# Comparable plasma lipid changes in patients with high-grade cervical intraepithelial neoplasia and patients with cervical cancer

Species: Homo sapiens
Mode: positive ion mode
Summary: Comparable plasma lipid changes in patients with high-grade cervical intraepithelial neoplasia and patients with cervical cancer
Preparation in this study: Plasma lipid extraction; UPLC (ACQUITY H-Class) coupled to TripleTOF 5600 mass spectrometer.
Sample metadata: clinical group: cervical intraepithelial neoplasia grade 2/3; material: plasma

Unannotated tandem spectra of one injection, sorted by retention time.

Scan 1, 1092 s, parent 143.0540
84.081 <100>,
101.104 <100>,
101.106 <100>,
101.111 <80>,
83.001 <39>,
84.077 <39>,
84.094 <39>,
101.011 <39>,
102.092 <39>

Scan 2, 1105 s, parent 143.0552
101.108 <100>,
102.092 <84>,
84.084 <67>,
82.996 <33>,
84.077 <33>,
97.077 <33>,
101.006 <33>,
101.101 <33>,
143.056 <33>

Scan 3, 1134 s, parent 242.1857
242.184 <100>,
88.116 <70>,
98.978 <70>,
180.031 <70>,
197.132 <70>,
200.141 <70>,
200.971 <70>,
214.156 <70>

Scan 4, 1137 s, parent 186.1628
186.162 <100>,
127.084 <51>,
127.090 <45>,
186.166 <37>,
101.109 <16>,
103.006 <16>,
144.924 <16>,
145.048 <16>,
145.058 <16>

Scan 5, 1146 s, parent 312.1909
245.219 <100>,
263.236 <100>,
312.194 <76>,
133.098 <49>,
199.160 <49>,
263.229 <49>,
295.252 <49>,
295.262 <49>,
295.267 <49>,
295.272 <49>

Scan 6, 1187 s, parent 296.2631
279.163 <100>,
149.023 <95>,
279.156 <61>,
205.086 <49>,
279.149 <44>,
149.018 <34>,
149.028 <34>,
205.080 <34>,
279.175 <34>,
296.263 <29>
